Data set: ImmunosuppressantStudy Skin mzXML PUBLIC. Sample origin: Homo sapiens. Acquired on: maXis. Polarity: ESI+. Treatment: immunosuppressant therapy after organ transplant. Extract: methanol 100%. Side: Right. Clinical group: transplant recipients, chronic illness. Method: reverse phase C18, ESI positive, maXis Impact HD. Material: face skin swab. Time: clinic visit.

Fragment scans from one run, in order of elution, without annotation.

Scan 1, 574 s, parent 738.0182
89.0599:3 95.0869:4 117.0909:3 133.0875:4 177.1138:4 227.2006:37 228.2009:8 234.0195:2 255.2309:90 256.2351:15 258.2367:2 283.2625:100 283.3188:2 284.2659:26 285.2719:5 289.1597:3 299.0569:3 311.2933:46 312.2941:6 313.2983:2 333.1848:3 377.2140:7 378.2191:3 421.2365:3 457.2746:2 485.3062:3 735.4487:5 736.4616:3

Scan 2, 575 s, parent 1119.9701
89.0608:24 115.0761:17 119.0532:55 133.0860:79 145.0671:27 147.0470:63 159.0999:38 161.0990:11 163.0781:71 165.0585:13 167.0540:13 177.1126:36 178.1164:13 189.0947:50 205.1291:11 207.1040:100 208.1039:11 225.0431:15 233.1199:11 239.0946:32 251.1308:62 252.1314:13 295.1549:12 299.0635:13 429.0902:13 471.2624:11 513.3099:11 1119.9749:27

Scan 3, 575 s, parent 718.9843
95.0860:4 109.0998:4 227.2008:15 228.2028:6 255.2311:100 256.2353:21 257.2407:4 283.2621:97 284.2673:25 285.2678:3 311.2932:30 312.2965:13 313.3031:3 333.1878:5 377.2163:5 421.2409:4 422.2411:3 427.2681:3 433.2915:5 456.3000:3 457.2757:3 569.3821:3 715.5443:3 718.9841:99

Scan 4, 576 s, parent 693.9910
89.0610:2 95.0843:2 133.0841:2 177.1146:2 191.1771:2 211.2020:3 227.2002:6 255.2311:97 256.2346:18 257.2397:3 283.2621:100 284.2654:25 285.2676:2 309.2757:5 311.2947:8 312.2975:2 327.2879:2 333.1868:4 377.2146:6 413.2582:4 415.2295:2 421.2387:2 457.2800:2 471.2904:2 499.3205:2 691.5150:3 692.4713:2 693.9959:2

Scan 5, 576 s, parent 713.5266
89.0622:3 109.1003:4 133.0856:4 177.1114:7 227.1994:54 228.2038:6 255.2312:88 256.2335:17 281.2494:2 283.2621:100 284.2656:16 285.2686:3 311.2936:51 312.2965:10 333.1877:5 347.2224:3 377.2105:6 399.2302:3 401.2310:5 421.2455:3 422.2528:4 429.2622:4 431.2758:4 441.2796:2 710.5024:4 711.5148:5 711.5732:3 713.5328:5

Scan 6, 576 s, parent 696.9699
81.0717:2 109.1031:3 111.0817:3 211.2031:2 227.1992:6 228.2036:3 255.2318:78 256.2346:24 257.2373:3 283.2625:80 284.2646:22 311.2912:13 333.1884:6 377.2122:6 385.2124:3 401.2283:6 413.2655:2 421.2373:5 457.2702:4 485.3098:3 693.4449:2 695.4658:2 696.9718:100

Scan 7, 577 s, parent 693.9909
87.0437:2 95.0851:4 109.1013:2 125.0955:2 133.0840:3 177.1133:3 227.2006:25 228.2042:8 255.2311:95 256.2344:16 257.2342:3 283.2622:100 284.2668:18 285.2688:2 309.2769:3 311.2930:25 312.2957:6 313.3013:3 333.1873:3 334.1903:2 377.2134:6 378.2195:2 419.2225:2 421.2436:3 471.2964:2 569.3580:2

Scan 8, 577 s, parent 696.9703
87.0440:4 95.0855:6 107.0842:3 211.2033:3 221.1373:3 227.2000:38 228.2051:6 255.2308:88 255.2844:4 256.2339:17 257.2357:6 283.2151:4 283.2619:76 284.2657:27 285.2691:4 311.2929:35 312.2956:16 331.1669:3 333.1860:10 334.1956:4 359.2686:4 377.2151:7 385.2290:3 401.2309:3 443.2640:3 463.2452:3 696.9698:100

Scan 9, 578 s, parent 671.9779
95.0837:2 109.1012:2 133.0886:3 211.2044:2 227.2003:8 228.2034:3 239.2375:2 253.2194:3 255.2308:100 256.2339:22 257.2359:3 281.2475:2 283.2623:100 284.2655:20 285.2745:4 311.2930:8 312.2956:2 333.1867:4 377.2144:3 385.2325:2 386.2290:2 389.2321:2 421.2362:3 455.3072:1 485.3073:2 501.3005:2 669.4394:2

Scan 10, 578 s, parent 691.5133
89.0614:7 95.0845:3 111.1164:3 133.0859:8 177.1069:3 211.2030:3 227.1998:70 228.2051:4 255.1882:4 255.2309:100 256.2344:16 257.2388:3 281.2485:3 283.1698:3 283.2619:84 284.2643:15 285.2664:4 309.2769:5 311.2934:61 312.2961:9 334.1884:3 377.2191:3 421.2432:3 443.2577:3 455.2878:3 507.2683:3 689.4902:5 691.5081:9

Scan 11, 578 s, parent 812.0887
115.1119:37 117.0911:39 133.0869:21 144.0750:17 173.1527:100 174.1564:23 175.1299:19 177.1104:22 185.1332:17 221.1364:23 227.1991:29 231.1938:43 232.1949:20 233.1724:35 255.1561:18 269.2425:16 283.2598:60 289.2393:22 355.0688:20 369.2587:24 371.2387:28 372.2426:17 445.3072:24 487.3159:25 505.3318:24 796.5373:19 810.5231:19 812.0992:21

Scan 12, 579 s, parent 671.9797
95.0855:3 97.1009:2 109.1019:3 133.0844:4 177.1151:2 211.2050:2 225.1866:2 227.2010:21 228.2059:3 229.2029:2 255.2315:100 256.2353:13 257.2395:2 281.2497:2 283.2628:92 284.2665:22 285.2698:2 311.2946:24 312.2984:5 333.1881:3 335.1829:2 377.2139:5 389.2324:2 421.2402:4 471.2884:2 485.3103:2 669.4292:2 669.9225:2

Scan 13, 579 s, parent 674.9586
95.0855:10 109.1019:3 227.2004:29 228.2056:5 255.2322:74 256.2360:23 283.2619:65 284.2650:13 285.2729:5 291.2165:3 299.2575:3 311.2932:27 312.2995:11 333.1875:6 334.1813:3 375.1936:3 377.2159:10 378.2190:3 389.2315:3 417.2638:3 421.2443:3 457.2685:3 458.2738:3 471.2864:3 485.3073:3 629.4117:3 674.9598:100

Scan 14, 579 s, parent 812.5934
89.0642:13 101.0955:14 115.1114:41 117.0910:41 133.0860:37 173.1534:100 174.1572:23 175.1345:23 177.1116:18 214.1550:32 231.1949:71 243.1770:16 283.1732:19 283.2598:43 290.2350:16 311.2217:17 347.2785:18 369.2592:15 371.2370:21 387.2732:18 427.3047:17 429.2811:20 445.3086:13 487.3258:14 543.3859:13 795.5310:14

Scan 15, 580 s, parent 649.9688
109.1010:3 123.1168:2 133.0868:3 211.2053:3 227.2003:20 228.2032:4 255.2322:100 256.2365:16 283.2637:89 284.2678:25 285.2683:2 311.2958:18 312.2985:7 333.1901:5 377.2145:4 413.2442:2 421.2428:3 427.2709:2 485.3086:2 499.3407:2 646.5131:2 647.4333:4 647.4867:5 648.4421:3

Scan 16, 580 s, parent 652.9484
95.0853:5 227.2014:21 228.2088:4 255.2333:62 256.2363:24 283.2642:83 284.2673:22 285.2734:3 311.2951:18 312.2965:6 313.3017:5 321.2378:4 333.1873:6 377.2145:6 378.2178:3 399.2310:3 487.2690:3 550.7321:3 559.0211:3 652.9484:100

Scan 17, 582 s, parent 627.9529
89.0621:3 109.1042:4 133.0868:7 135.1191:4 137.1335:4 211.2025:4 227.2001:10 239.2385:3 249.1435:3 255.1198:3 255.2313:99 256.2345:27 283.2631:100 284.2657:13 285.2668:4 311.2960:17 312.3008:4 315.1557:3 317.1691:9 333.1833:5 345.2075:4 377.2157:3 421.2375:3 427.2623:4 455.3334:3 561.4510:4 625.4136:4 625.5038:3

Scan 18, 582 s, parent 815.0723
89.0600:3 99.0834:3 115.1120:6 117.0883:2 173.1553:11 185.1348:3 207.1029:2 231.1925:5 233.1757:3 270.2559:2 283.1759:2 283.2627:5 284.2622:3 311.2231:3 369.2654:4 371.2442:3 429.0956:2 429.2823:4 445.3088:3 660.4827:2 717.5107:2 812.5790:3 815.0710:100

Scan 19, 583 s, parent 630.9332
95.0871:10 109.1032:7 123.0206:5 133.0874:4 180.1137:4 188.1006:5 197.0856:4 227.2005:24 228.2039:18 255.2321:47 256.2366:18 283.2623:53 284.2665:25 311.2934:18 312.2935:16 317.1700:5 321.2000:5 333.1882:10 345.2031:8 347.2167:10 348.2221:6 411.3613:5 421.2418:7 427.2707:4 458.2814:5 552.2939:5 567.3752:6 630.9328:100

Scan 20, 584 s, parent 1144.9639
89.0597:20 115.0756:12 119.0522:33 133.0853:48 134.0895:7 145.0691:12 147.0480:44 159.0998:11 163.0786:41 164.0830:8 177.1124:24 178.1161:11 189.0949:16 207.1044:52 225.0415:13 233.1195:8 239.0944:20 249.1517:9 251.1297:35 275.1615:7 299.0566:9 469.2813:8 1140.9866:7 1141.4696:12 1141.9805:24 1142.4933:11 1142.9692:15 1144.9641:100

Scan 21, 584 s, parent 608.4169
81.0406:6 123.0800:7 126.0650:6 128.0719:5 133.0871:6 137.0983:7 166.0985:7 170.0304:5 209.1134:9 227.1996:21 228.2001:6 235.1499:6 255.2307:35 256.2320:14 257.2423:5 283.2621:62 284.2629:10 311.2968:23 312.2960:5 319.2655:6 329.2090:5 365.1602:6 409.1461:7 409.2145:5 436.9252:6 605.4733:13 606.4761:9 608.4169:100

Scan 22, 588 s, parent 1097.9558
89.0602:65 115.0735:24 119.0523:74 133.0859:100 145.0680:20 147.0471:52 149.0449:21 159.1003:40 163.0774:68 164.0803:17 167.0550:23 175.0966:18 177.1116:52 189.0936:38 191.0760:18 207.1039:100 221.1382:16 225.0422:24 227.1994:15 233.1206:27 239.0951:33 251.1305:77 255.2308:52 283.2618:55 295.1576:16 299.0596:17 355.0678:15 1097.9576:20

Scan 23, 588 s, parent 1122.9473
89.0607:17 119.0516:23 121.0311:5 131.0319:8 133.0860:38 145.0673:8 147.0461:27 149.0450:5 159.1004:9 163.0785:28 164.0816:5 167.0556:10 177.1120:21 189.0942:10 191.0719:5 195.0469:7 207.1046:35 208.1077:8 239.0930:15 251.1297:16 252.1333:6 295.1575:8 299.0619:5 1119.4705:7 1119.9663:14 1120.4655:7 1120.9695:10 1122.9463:100

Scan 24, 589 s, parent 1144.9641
89.0605:15 119.0532:32 120.0539:6 133.0860:41 147.0470:40 159.1002:20 163.0776:33 165.0609:7 167.0546:9 177.1127:20 189.0926:12 207.1046:36 231.1418:7 233.1148:8 239.0945:10 251.1307:20 295.1545:14 299.0602:11 339.1818:8 355.0704:8 356.0670:7 357.0728:10 1141.0079:8 1141.9811:11 1142.4801:13 1142.9883:10 1143.4611:64 1144.9608:100

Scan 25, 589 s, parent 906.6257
89.0608:3 117.0900:1 133.0866:4 151.1506:2 158.9646:1 177.1117:1 221.1411:1 240.2430:1 245.1322:2 255.2312:4 281.2520:2 283.2622:100 284.2160:2 284.2663:25 285.2670:4 311.2930:3 333.1917:2 377.2095:4 421.2327:2 422.2481:2 471.2893:2 485.3026:2 543.3466:1 838.6368:2 903.6428:3 904.1454:2 904.6470:1 906.6219:6

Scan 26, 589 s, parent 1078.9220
89.0601:18 115.0750:6 119.0513:21 133.0856:33 147.0455:18 149.0456:5 159.0994:7 163.0782:27 167.0500:5 169.0293:7 177.1123:23 189.0946:10 191.0735:5 207.1044:18 208.1073:10 225.0431:10 233.1215:7 239.0933:9 240.0993:5 251.1305:15 299.0597:6 301.0606:6 359.0281:5 1075.4509:5 1075.9390:7 1076.4392:10 1077.4213:43 1078.9205:100

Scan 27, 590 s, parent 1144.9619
89.0610:15 119.0528:32 120.0545:6 133.0857:36 145.0673:10 147.0473:17 149.0463:6 159.1016:8 163.0791:24 164.0799:10 167.0541:11 177.1109:17 189.0944:20 207.1041:25 221.1383:9 225.0443:9 233.1187:11 239.0946:15 240.0951:7 251.1300:23 299.0655:6 381.2259:8 1140.9869:11 1141.4753:8 1141.9902:15 1142.4846:21 1142.9834:11 1144.9651:100

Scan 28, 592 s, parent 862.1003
109.1011:1 117.0929:1 133.0862:3 177.1107:1 221.1386:1 239.2374:1 255.2320:4 283.2633:100 284.2665:21 285.2686:3 311.2952:3 327.2892:2 377.2137:3 415.3412:1 421.2419:2 471.2952:2 859.3640:1 859.6238:2 860.1229:2 862.0966:5

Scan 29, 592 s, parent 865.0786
89.0600:1 109.1033:1 133.0885:2 177.1112:1 221.2291:1 255.2291:4 283.2630:100 284.2663:28 285.2708:4 286.2665:1 307.2142:2 311.2953:2 331.1799:1 333.1851:2 377.2130:2 419.2182:1 421.2383:3 443.2548:1 485.3098:1 507.2706:1 862.0964:4 862.6010:7 863.0963:5 865.0783:51

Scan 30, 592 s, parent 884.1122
89.0606:3 95.0827:2 133.0874:4 159.1007:2 177.1105:2 239.2394:2 240.2332:2 255.2301:6 256.2398:2 283.2028:2 283.2633:100 284.2657:16 285.2697:3 311.2941:5 312.2956:2 327.2957:2 333.1855:2 377.2168:3 415.3474:2 463.2370:2 471.2983:2 499.3271:2 514.3297:2 659.4439:2 880.6248:2 881.6408:4 881.6826:2 884.1160:3

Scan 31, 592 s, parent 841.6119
89.0616:1 102.0670:1 109.1023:1 115.1111:1 117.0911:1 133.0870:2 144.0776:1 173.1547:4 177.1093:1 231.1931:2 233.1754:1 239.2374:2 255.2315:2 283.2630:100 284.2660:21 285.2050:1 285.2685:4 311.2970:1 327.2883:1 333.1902:2 377.2151:3 378.2178:1 421.2405:2 839.6232:1 840.0829:4

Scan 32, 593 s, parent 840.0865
133.0863:3 173.1535:2 177.1111:1 231.1959:1 240.2417:1 255.2297:2 281.2469:2 283.2634:100 284.2668:20 285.2685:3 311.2926:3 327.2877:1 333.1873:1 377.2145:3 421.2417:2 837.6100:1 840.0854:4

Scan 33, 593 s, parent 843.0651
89.0599:1 117.0923:2 133.0855:2 173.1530:2 174.1552:1 177.1112:2 231.1935:2 239.2382:1 255.2306:2 281.2460:1 283.1771:1 283.2629:100 284.2663:25 285.2701:4 311.2945:2 333.1885:3 371.2480:1 377.2138:4 378.2198:3 421.2388:2 457.2747:1 465.2644:1 485.3081:2 543.3497:1 840.0876:4 840.5852:8 841.0925:4 843.0668:80

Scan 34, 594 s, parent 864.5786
89.0605:1 95.0857:1 133.0876:2 167.0548:1 177.1162:2 177.1644:1 221.1185:1 239.2384:1 255.2312:6 256.2357:2 283.2626:100 284.2659:23 285.2711:3 311.2947:6 333.1883:4 377.2149:7 421.2401:3 427.2667:2 457.2757:2 469.3116:2 515.3124:2 543.3815:2 822.5671:1 861.6165:1 862.0996:5 862.5961:3 862.8113:1 864.5771:41

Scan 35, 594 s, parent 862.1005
95.0846:2 133.0856:3 159.0995:1 177.1114:3 239.2372:1 255.2316:10 256.2338:1 283.2631:100 284.2656:20 285.2694:5 311.2917:4 312.2966:1 327.2871:2 329.2297:1 333.1882:2 377.2125:2 415.3431:2 421.2406:2 455.2974:1 464.2446:1 485.3008:1 859.0290:1 859.3580:2 859.6212:2 860.0129:1 860.1258:2 860.3483:1 862.0959:4

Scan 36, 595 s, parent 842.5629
89.0597:1 117.0902:1 133.0860:2 144.0761:1 166.0901:1 173.1525:2 177.1111:2 188.1031:2 221.1406:1 231.1971:1 255.2303:3 256.2321:2 281.2440:1 283.2625:100 284.2656:24 285.2681:3 286.2759:1 311.2936:4 333.1859:2 334.1938:1 377.2147:5 419.2206:1 421.2415:2 465.2675:1 515.3210:1 840.0836:4 840.5871:5 842.5638:75

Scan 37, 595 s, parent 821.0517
239.2376:1 255.2319:2 281.2488:1 283.2624:100 284.2657:24 285.2686:4 311.2928:1 333.1864:2 377.2132:4 421.2365:2 818.0696:2 818.5701:5 819.0754:3 821.0510:83

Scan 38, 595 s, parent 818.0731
133.0859:1 177.1097:1 239.2359:1 255.2318:2 283.2625:100 284.2652:18 285.2687:3 311.2938:2 333.1876:2 377.2138:3 421.2378:1 818.0703:3

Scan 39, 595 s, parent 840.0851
95.0854:1 117.0907:2 133.0851:3 144.0766:1 166.0899:1 173.1516:3 177.1117:2 188.1032:1 210.1124:1 221.1396:2 239.2381:1 255.2309:6 256.2354:1 283.2622:100 284.2652:22 285.2675:2 311.2934:6 312.2973:1 327.2877:2 333.1841:2 377.2154:2 421.2394:2 837.6217:1 838.1021:1 840.0838:3

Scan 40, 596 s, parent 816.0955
133.0858:2 255.2306:2 283.2628:100 284.2654:19 285.2679:2 311.2929:3 327.2886:1 333.1869:1 377.2130:2 421.2392:2

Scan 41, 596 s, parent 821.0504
133.0864:1 177.1082:1 255.2307:3 281.2454:1 283.2621:96 284.2649:22 285.2683:3 311.2932:3 327.2863:1 333.1856:3 377.2133:4 421.2372:2 427.2598:1 441.2821:1 485.3092:2 543.3475:1 818.0651:4 818.5052:2 818.5712:4 819.0678:2 821.0519:100

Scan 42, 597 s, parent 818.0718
133.0853:1 177.1103:1 255.2313:3 283.2624:100 284.2658:20 285.2698:2 311.2940:4 327.2887:1 333.1854:2 377.2133:3 421.2400:2 814.6633:1 818.0723:3

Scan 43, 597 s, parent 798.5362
133.0853:1 139.1107:1 177.1122:1 221.2240:1 255.2322:1 281.2439:1 283.2625:96 284.2655:24 285.2670:3 311.2940:1 327.2877:1 333.1857:2 377.2130:4 421.2388:1 455.2911:1 463.2458:1 499.3228:1 719.4805:1 796.0535:2 796.2464:2 796.5632:3 796.6605:1 796.7638:1 798.5366:100

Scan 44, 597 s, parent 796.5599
95.0870:2 117.0908:1 133.0857:1 166.0895:1 177.1120:1 239.2328:1 255.2279:2 281.2470:1 283.2621:100 284.2658:21 285.2675:3 311.2938:2 327.2864:1 333.1862:3 377.2138:3 415.3348:1 421.2391:2 455.3004:1 457.2776:2 471.2908:1 529.3245:1 796.5573:3

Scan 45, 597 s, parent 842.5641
89.0611:6 133.0860:10 190.0249:6 200.9609:6 226.9532:21 255.2276:10 272.7027:6 283.2618:93 284.2657:20 311.2907:11 333.1804:12 359.0257:6 362.9255:6 377.2172:7 463.2426:7 471.2881:8 685.0560:7 761.0258:6 763.4615:6 776.7412:7 832.5272:6 839.1540:7 839.2998:6 839.6198:7 840.0012:8 840.2768:13 840.5157:14 842.5616:100

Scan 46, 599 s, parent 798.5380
89.0606:5 123.0781:5 124.1231:5 158.9639:8 200.9476:5 216.9195:6 226.9496:18 228.9438:5 242.9306:5 255.2216:6 283.2118:6 283.2622:100 284.2669:13 288.9849:5 327.2888:9 335.1001:5 407.2237:5 421.2326:6 441.2785:5 557.2951:5 627.3903:5 664.6861:5 690.4063:5 764.2568:5 795.8866:5 796.0578:7 796.1169:5 798.5394:28
